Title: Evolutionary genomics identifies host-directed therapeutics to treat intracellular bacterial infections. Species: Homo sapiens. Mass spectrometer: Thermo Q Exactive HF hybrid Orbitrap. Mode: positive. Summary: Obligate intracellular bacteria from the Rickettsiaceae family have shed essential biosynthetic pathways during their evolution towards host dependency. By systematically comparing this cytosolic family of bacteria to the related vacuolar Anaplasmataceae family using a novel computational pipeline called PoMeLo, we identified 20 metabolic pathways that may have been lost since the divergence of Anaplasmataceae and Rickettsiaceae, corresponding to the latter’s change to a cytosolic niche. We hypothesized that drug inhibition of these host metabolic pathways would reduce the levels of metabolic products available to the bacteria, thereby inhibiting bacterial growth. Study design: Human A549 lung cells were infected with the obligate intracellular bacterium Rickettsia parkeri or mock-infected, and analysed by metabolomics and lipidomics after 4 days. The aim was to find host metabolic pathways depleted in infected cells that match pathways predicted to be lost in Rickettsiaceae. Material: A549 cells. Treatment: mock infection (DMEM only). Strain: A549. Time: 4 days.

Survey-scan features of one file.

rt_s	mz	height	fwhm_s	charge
641	1477.0820	1.7e6	7	1
641	1451.0669	1.6e6	6	1
641	304.1753	1.1e6	18	-
641	873.7719	1.0e6	3	-
641	652.6717	8.3e5	15	-
642	958.8221	6.4e6	6	1
642	956.8617	6.0e6	16	-
642	313.1433	1.1e6	5	-
642	978.8896	8.3e5	3	-
642	938.8157	8.7e6	15	1
642	1060.9260	1.7e6	11	-
642	906.7538	3.7e6	5	-
642	921.8113	1.5e6	10	-
642	920.8060	1.3e6	11	-
642	874.2969	1.2e6	2	-
643	1047.9134	1.5e6	9	-
643	876.2518	1.3e6	3	-
643	875.2492	1.0e6	2	-
643	521.4571	9.6e5	6	-
643	864.8369	1.8e6	6	1
643	901.2869	1.2e6	3	-
643	922.8696	9.1e5	6	-
643	790.7370	8.2e5	9	-
644	1034.9103	3.2e6	15	-
644	225.4468	2.5e6	15	-
644	850.8209	1.9e6	7	1
644	1503.0977	1.2e6	7	-
644	932.8064	1.1e7	6	1
644	905.7566	1.1e7	13	-
644	881.7818	6.9e6	6	-
644	225.1960	3.9e6	15	-
644	1020.8965	3.4e6	12	-
644	921.7294	1.8e6	12	-
644	1046.9105	1.7e6	17	-
644	981.7883	1.3e6	6	-
644	1061.9284	1.2e6	6	-
645	964.8299	5.0e6	12	1
645	955.7734	2.6e6	7	1
645	509.4932	2.1e6	6	1
645	835.7864	1.8e6	10	-
645	866.8011	1.0e6	5	-
645	623.5028	9.9e5	7	-
645	224.1757	9.5e5	6	-
645	507.4770	9.4e5	5	-
645	533.4931	9.0e5	9	-
645	1035.9148	2.5e6	8	-
645	911.7457	1.1e6	5	-
645	841.7258	1.1e6	9	-
645	900.3017	8.5e5	5	-
645	1002.8475	1.0e7	14	-
645	880.7809	9.3e6	6	-
645	900.6961	2.1e6	3	-
645	681.4836	1.1e6	10	-
645	842.7275	9.1e5	4	-
646	876.8364	4.2e6	8	1
646	867.7416	3.5e6	7	1
646	991.8485	1.9e6	10	1
646	837.7316	1.5e6	9	-
646	563.5036	1.2e6	6	-
646	815.7485	9.5e5	6	-
646	649.5200	9.5e5	3	-
646	535.5086	7.0e6	10	1
646	561.5240	4.4e6	9	-
646	890.8543	3.8e6	8	1
646	902.8506	3.2e6	7	1
646	917.8747	2.5e6	3	-
646	811.7147	1.9e6	9	1
646	393.2312	1.2e6	13	-
647	301.7898	3.8e6	5	-
647	984.8373	3.7e6	6	1
647	789.7335	1.4e6	8	-
647	589.5198	1.1e6	9	-
647	993.8560	1.3e6	12	-
648	990.8444	2.5e6	8	-
648	894.7565	1.8e6	6	1
648	931.7727	8.8e6	10	-
648	1003.8513	6.8e6	16	-
648	916.8708	2.7e6	9	-
648	562.5274	2.2e6	7	-
648	927.7113	1.4e6	3	-
648	231.9579	1.1e6	12	-
648	922.7339	1.1e6	13	-
648	1056.8828	1.1e6	4	-
648	844.7755	9.9e5	9	-
648	222.1966	9.8e5	10	-
648	502.2927	9.0e5	6	-
648	1028.8629	4.3e6	13	1
648	982.8787	3.5e6	10	-
648	231.6999	2.7e6	10	2
648	231.9507	1.6e6	10	-
648	547.4720	1.2e6	16	-
648	238.2039	1.1e6	9	-
648	624.6404	1.1e6	9	-
648	948.7485	1.0e6	9	-
649	893.7559	2.5e6	8	-
649	231.7073	1.6e6	12	2
649	870.7906	1.3e6	8	1
649	927.9297	1.2e6	5	-
649	838.7336	9.5e5	8	-
649	482.4053	9.3e5	15	-
649	927.9048	8.9e5	2	-
650	932.7700	4.4e6	6	1
650	906.7560	3.0e6	6	-
650	969.8608	1.2e6	12	-
650	1000.9154	9.4e5	7	-
650	766.5807	9.0e5	7	-
651	1036.9261	6.5e6	8	1
651	1022.9104	5.8e6	10	1
651	957.7882	3.9e6	8	1
651	538.5267	2.1e6	5	-
651	947.7438	1.4e6	10	-
651	947.8264	1.2e6	6	-
651	587.5399	8.5e5	9	-
651	887.7465	5.3e6	5	-
651	1019.9189	1.3e6	5	-
651	946.8233	1.2e6	7	-
651	866.7658	1.1e6	3	-
651	1016.8625	9.5e5	8	1
651	1012.8594	8.9e5	6	-
652	992.9014	8.8e6	6	1
652	564.5431	3.1e6	5	-
652	942.8869	1.4e6	6	-
652	924.8314	1.4e6	4	-
652	329.0050	1.1e6	18	-
652	610.5273	9.3e5	3	-
652	913.7619	7.8e6	5	1
652	966.8871	6.8e6	5	1
652	227.1974	1.7e6	6	-
652	1055.8824	1.6e6	6	-
652	220.6937	1.3e6	6	-
652	964.8735	1.2e6	2	1
652	227.4484	1.1e6	6	-
652	891.7743	1.1e6	4	-
652	939.8611	1.1e6	3	-
652	888.7523	3.5e6	5	1
652	1048.9275	2.6e6	6	1
652	1018.9173	2.3e6	4	-
652	983.8020	2.1e6	6	-
652	949.8345	1.5e6	8	-
652	919.7714	1.4e6	6	-
652	770.6811	1.3e6	4	-
652	929.7367	8.3e5	3	-
653	563.5398	6.3e6	6	-
653	537.5227	5.3e6	4	-
653	750.5583	5.0e6	19	-
653	1062.9409	2.7e6	6	1
653	609.5244	2.4e6	5	-
653	794.7595	1.9e6	5	-
653	897.8097	1.8e6	4	-
653	939.7753	1.5e6	5	1
653	865.7606	1.3e6	4	-
653	589.5550	1.2e6	5	-
653	638.6561	1.1e6	14	-
653	892.7811	1.1e6	3	-
653	227.2043	1.0e6	7	-
653	526.4314	9.4e5	2	-
653	856.7795	7.7e6	6	1
653	1024.9191	2.0e6	12	-
653	1054.8772	2.0e6	11	-
654	771.6830	1.2e6	3	-
654	1074.9407	1.1e6	4	-
654	424.3633	9.3e5	14	-
654	795.7637	9.6e5	5	-
654	355.2883	9.4e5	12	-
655	894.8497	3.5e6	4	1
655	820.7758	2.7e6	12	-
655	922.8708	1.1e7	7	1
655	855.7402	7.3e6	9	1
655	826.7756	5.9e6	6	1
655	552.5070	2.6e6	7	-
655	341.2433	1.2e6	5	-
656	963.9032	4.0e6	9	-
656	893.8265	3.7e6	6	-
656	579.5276	2.4e6	8	-
656	459.3542	2.1e6	44	-
656	866.8061	1.9e6	2	-
657	875.3060	2.0e6	6	-
657	850.3527	1.4e6	7	-
657	301.7955	7.9e6	10	-
657	907.8486	5.6e6	6	1
657	851.8630	2.1e6	4	-
657	821.7805	1.6e6	7	-
657	258.0975	1.2e6	7	-
657	936.8855	9.1e6	6	1
657	878.2793	4.0e6	5	1
658	551.5033	6.3e6	6	-
658	902.8991	4.9e6	7	-
658	301.7860	3.4e6	5	-
658	876.3057	2.3e6	5	-
658	904.3580	2.1e6	6	-
658	236.7220	9.0e5	4	-
658	225.6999	8.8e6	9	2
658	236.7160	1.4e6	9	-
659	225.9506	5.5e6	10	-
659	876.3510	2.5e6	7	1
659	300.1444	2.2e6	9	-
659	537.5355	1.9e6	7	-
659	225.7070	6.8e6	8	2
659	225.9578	4.8e6	8	-
659	897.7314	2.4e6	9	-
